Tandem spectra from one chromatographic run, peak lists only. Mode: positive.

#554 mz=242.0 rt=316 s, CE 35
(199.8, 8)
(200.8, 7)
(223.8, 100)
(224.9, 14)
(241.6, 7)

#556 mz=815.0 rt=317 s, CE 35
(242.0, 11)
(244.0, 5)
(343.9, 21)
(345.9, 19)
(437.9, 75)
(438.8, 20)
(439.9, 100)
(440.9, 13)
(441.9, 29)
(455.0, 5)
(455.4, 6)
(455.6, 9)
(457.0, 5)
(457.4, 9)
(457.7, 5)
(531.8, 8)
(532.0, 7)
(533.9, 14)
(534.9, 7)
(616.9, 5)
(617.2, 4)
(619.1, 8)
(621.0, 6)
(782.5, 5)
(783.2, 5)
(785.4, 5)
(790.9, 5)
(791.6, 7)

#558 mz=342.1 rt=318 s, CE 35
(162.0, 100)
(163.0, 6)

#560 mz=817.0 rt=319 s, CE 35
(242.0, 8)
(244.0, 6)
(343.9, 7)
(345.9, 12)
(347.9, 6)
(437.9, 47)
(438.9, 9)
(439.8, 100)
(440.8, 16)
(441.9, 47)
(443.9, 5)
(457.5, 8)
(531.9, 5)
(533.9, 14)
(535.9, 7)
(619.0, 5)

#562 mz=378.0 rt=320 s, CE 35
(308.9, 15)
(309.9, 100)
(310.9, 13)

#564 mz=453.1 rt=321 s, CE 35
(334.9, 100)
(362.0, 4)
(406.9, 7)
(435.0, 4)

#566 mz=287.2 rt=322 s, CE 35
(98.0, 11)
(122.5, 23)
(159.1, 13)
(160.1, 15)
(184.9, 63)
(185.2, 39)
(195.5, 11)
(197.9, 12)
(204.7, 10)
(210.1, 51)
(241.9, 74)
(242.2, 58)
(242.8, 24)
(242.9, 33)
(243.9, 100)
(244.1, 35)
(245.0, 29)
(246.6, 10)
(247.0, 17)
(257.9, 23)
(262.4, 10)
(266.9, 23)
(267.3, 77)
(267.5, 37)
(268.1, 54)
(269.1, 25)
(269.8, 33)
(284.1, 14)

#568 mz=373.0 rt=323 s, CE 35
(192.8, 44)
(212.7, 6)
(218.9, 7)
(228.9, 7)
(254.9, 14)
(255.1, 10)
(275.0, 4)
(280.9, 19)
(282.9, 7)
(317.0, 100)
(317.9, 10)
(326.9, 11)
(354.8, 4)
(355.0, 7)
(355.9, 5)
(356.8, 11)

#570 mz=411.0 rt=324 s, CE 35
(230.9, 94)
(318.9, 100)
(319.8, 6)

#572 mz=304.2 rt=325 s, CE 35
(286.0, 100)
(287.0, 14)

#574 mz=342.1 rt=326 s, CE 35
(162.0, 26)
(252.0, 4)
(295.9, 6)
(324.0, 100)
(325.0, 12)

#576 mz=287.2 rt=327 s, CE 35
(122.8, 21)
(124.1, 4)
(150.2, 4)
(151.0, 6)
(167.7, 8)
(167.9, 8)
(169.1, 5)
(185.0, 100)
(186.0, 23)
(186.9, 8)
(195.9, 13)
(213.9, 9)
(214.1, 6)
(214.7, 5)
(215.0, 4)
(223.5, 6)
(239.9, 11)
(240.1, 13)
(241.0, 14)
(242.0, 6)
(243.9, 4)
(258.0, 6)
(268.0, 20)
(268.2, 21)
(268.9, 9)
(269.1, 6)

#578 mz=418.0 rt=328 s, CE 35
(333.9, 6)
(346.0, 29)
(346.9, 4)
(390.0, 4)
(400.0, 100)
(401.0, 16)

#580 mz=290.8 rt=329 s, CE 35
(206.7, 100)

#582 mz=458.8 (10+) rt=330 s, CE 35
(206.8, 13)
(290.7, 100)
(347.9, 5)
(373.9, 8)
(374.7, 32)
(398.6, 13)

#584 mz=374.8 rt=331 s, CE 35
(212.8, 9)
(286.8, 4)
(290.8, 100)
(307.8, 24)
(308.0, 22)
(314.8, 11)
(356.9, 4)

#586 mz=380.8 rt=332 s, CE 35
(212.8, 17)
(296.6, 99)
(311.8, 7)
(334.7, 42)
(362.0, 100)
(363.0, 20)
(363.9, 13)

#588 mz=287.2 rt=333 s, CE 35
(122.5, 19)
(122.8, 39)
(123.2, 23)
(124.9, 51)
(167.9, 42)
(168.9, 19)
(174.2, 19)
(185.0, 100)
(185.9, 18)
(196.2, 21)
(197.1, 13)
(204.9, 21)
(212.5, 91)
(212.8, 47)
(213.9, 27)
(218.9, 24)
(223.4, 67)
(223.9, 32)
(240.0, 31)
(240.8, 22)
(241.7, 14)
(241.8, 15)
(242.0, 20)
(243.8, 28)
(258.2, 16)
(268.0, 62)
(268.7, 58)
(269.2, 31)

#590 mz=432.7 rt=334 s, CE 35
(386.7, 100)

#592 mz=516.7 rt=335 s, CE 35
(418.0, 19)
(470.5, 100)

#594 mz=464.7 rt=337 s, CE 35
(380.6, 18)
(418.5, 100)

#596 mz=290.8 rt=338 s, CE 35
(206.7, 100)

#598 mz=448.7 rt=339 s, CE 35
(206.7, 6)
(280.7, 100)
(290.7, 76)
(364.6, 51)
(402.6, 30)

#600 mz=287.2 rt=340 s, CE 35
(116.8, 8)
(122.6, 5)
(122.8, 5)
(209.9, 7)
(212.8, 100)
(214.6, 5)
(214.8, 8)
(268.7, 11)

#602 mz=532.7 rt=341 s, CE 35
(364.5, 4)
(448.5, 100)

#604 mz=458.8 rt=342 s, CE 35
(206.8, 12)
(290.8, 100)
(374.6, 22)

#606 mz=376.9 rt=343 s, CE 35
(208.9, 7)
(292.8, 100)
(293.8, 6)

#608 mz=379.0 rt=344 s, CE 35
(208.8, 100)
(209.9, 5)

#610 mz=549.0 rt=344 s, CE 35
(208.9, 6)
(378.9, 100)
(379.9, 8)

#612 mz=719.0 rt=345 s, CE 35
(208.8, 8)
(378.8, 98)
(379.9, 11)
(548.8, 100)
(549.8, 11)

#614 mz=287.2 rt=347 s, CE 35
(155.0, 32)
(156.0, 26)
(168.0, 10)
(173.0, 12)
(184.9, 44)
(185.9, 7)
(188.9, 9)
(190.0, 7)
(196.0, 11)
(198.0, 13)
(213.9, 8)
(214.7, 14)
(225.0, 21)
(225.9, 9)
(226.1, 8)
(226.8, 17)
(232.0, 7)
(241.9, 33)
(242.1, 34)
(243.1, 18)
(251.1, 14)
(251.7, 7)
(252.0, 25)
(267.9, 13)
(268.1, 16)
(268.9, 100)
(269.1, 98)
(270.1, 42)

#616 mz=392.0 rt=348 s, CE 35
(200.8, 4)
(221.9, 19)
(259.9, 100)
(260.9, 5)

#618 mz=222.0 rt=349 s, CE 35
(85.9, 6)
(133.0, 5)
(162.9, 100)

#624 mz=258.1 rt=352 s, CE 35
(104.0, 100)
(105.0, 5)

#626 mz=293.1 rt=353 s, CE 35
(147.0, 100)

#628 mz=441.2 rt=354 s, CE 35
(184.0, 20)
(198.0, 5)
(240.0, 96)
(241.0, 12)
(258.0, 84)
(259.1, 7)
(272.0, 6)
(287.0, 100)
(288.1, 9)
(294.7, 6)
(308.9, 8)
(341.9, 11)
(342.9, 13)
(344.0, 4)
(423.0, 10)

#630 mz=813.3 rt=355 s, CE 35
(665.7, 5)
(666.0, 6)
(666.7, 13)
(667.2, 7)
(679.7, 10)
(680.3, 26)
(680.7, 40)
(681.3, 5)
(713.8, 9)
(714.7, 7)
(715.1, 9)
(715.8, 8)
(722.3, 5)
(722.6, 4)
(723.4, 17)
(723.9, 7)
(728.1, 5)
(736.2, 12)
(737.2, 100)
(737.7, 28)
(738.3, 10)
(788.7, 16)
(789.3, 8)
(789.5, 6)
(795.0, 4)
(802.8, 70)
(803.3, 11)
(803.6, 6)

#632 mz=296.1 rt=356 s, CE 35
(104.0, 100)
(105.0, 6)
(132.9, 4)
(207.0, 50)
(208.0, 5)
(236.9, 81)
(237.9, 5)
(259.0, 11)
(277.0, 54)
(278.0, 8)

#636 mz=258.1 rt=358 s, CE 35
(103.9, 100)
(104.9, 5)

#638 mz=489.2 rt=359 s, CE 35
(140.8, 7)
(146.9, 41)
(147.9, 44)
(170.8, 7)
(171.0, 10)
(301.8, 7)
(340.9, 30)
(341.9, 19)
(342.8, 11)
(343.0, 9)
(357.0, 100)
(357.9, 10)
(369.0, 13)
(369.9, 9)
(389.7, 13)
(390.0, 11)
(390.9, 27)
(391.7, 7)
(392.0, 7)
(415.9, 6)
(453.0, 25)
(469.7, 15)
(469.9, 16)
(470.5, 11)
(471.0, 43)
(471.6, 8)
(472.0, 15)
(472.2, 10)

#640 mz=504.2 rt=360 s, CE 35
(148.0, 100)
(356.9, 10)
(404.9, 6)

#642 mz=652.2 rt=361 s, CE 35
(288.6, 11)
(320.8, 11)
(324.9, 100)
(442.0, 13)
(442.8, 16)
(443.2, 12)
(448.9, 12)
(457.9, 13)
(471.9, 12)
(472.2, 16)
(486.7, 43)
(487.0, 20)
(487.7, 19)
(504.5, 15)
(504.8, 34)
(505.8, 15)
(514.5, 11)
(518.8, 16)
(530.6, 14)
(552.7, 34)
(553.0, 32)
(553.8, 18)
(554.1, 15)
(554.8, 47)
(632.8, 14)
(633.0, 12)
(633.7, 11)
(634.0, 10)

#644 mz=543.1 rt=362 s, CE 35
(332.7, 10)
(332.9, 8)
(334.0, 9)
(346.7, 14)
(347.0, 22)
(347.9, 13)
(363.0, 58)
(380.0, 7)
(381.0, 53)
(382.0, 12)
(394.9, 21)
(395.9, 100)
(396.8, 28)
(410.8, 8)
(411.0, 8)
(423.0, 12)
(444.0, 9)
(444.8, 19)
(444.9, 20)
(482.8, 10)
(491.7, 11)
(492.0, 19)
(523.6, 8)
(523.8, 13)
(524.2, 12)
(524.9, 15)
(525.2, 9)
(525.8, 9)

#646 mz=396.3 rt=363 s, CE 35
(129.9, 12)
(148.0, 100)
(249.0, 37)
(305.0, 4)
(378.0, 18)

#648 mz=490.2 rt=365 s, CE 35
(148.0, 100)

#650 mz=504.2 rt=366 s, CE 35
(147.9, 100)
(357.0, 5)

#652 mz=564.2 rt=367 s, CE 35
(254.9, 100)
(255.9, 5)
(416.7, 34)

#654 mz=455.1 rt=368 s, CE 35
(201.1, 16)
(220.9, 17)
(248.9, 18)
(274.0, 28)
(277.5, 36)
(279.1, 17)
(293.0, 59)
(293.3, 36)
(323.0, 20)
(327.1, 21)
(338.1, 22)
(347.5, 19)
(347.9, 14)
(356.7, 18)
(363.8, 25)
(364.8, 17)
(376.7, 15)
(392.7, 26)
(394.1, 36)
(394.7, 26)
(418.9, 44)
(419.3, 15)
(421.1, 34)
(435.7, 35)
(436.6, 53)
(436.9, 100)
(437.9, 20)
(438.0, 67)

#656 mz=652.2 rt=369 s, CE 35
(223.0, 8)
(235.0, 12)
(236.9, 9)
(252.9, 5)
(259.2, 5)
(270.9, 13)
(288.8, 35)
(309.7, 5)
(310.1, 12)
(324.9, 100)
(342.6, 5)
(342.9, 7)
(471.5, 9)
(471.9, 12)
(472.1, 7)
(480.0, 7)
(480.5, 7)
(486.0, 5)
(486.3, 7)
(486.6, 12)
(489.8, 36)
(552.7, 7)
(552.9, 8)
(555.0, 6)
(555.2, 5)
(632.8, 6)
(633.1, 6)
(633.8, 18)

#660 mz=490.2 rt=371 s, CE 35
(147.9, 100)

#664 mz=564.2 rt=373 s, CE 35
(254.9, 100)
(256.0, 8)
(324.7, 6)
(392.2, 6)
(416.8, 43)
(417.6, 4)

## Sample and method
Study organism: Lotus japonicus
Acquired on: LTQ-FT (Thermo Fisher Scientific)
Sample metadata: tissue: stem; organism: Lotus japonicus; ecotype: MG-20
Project: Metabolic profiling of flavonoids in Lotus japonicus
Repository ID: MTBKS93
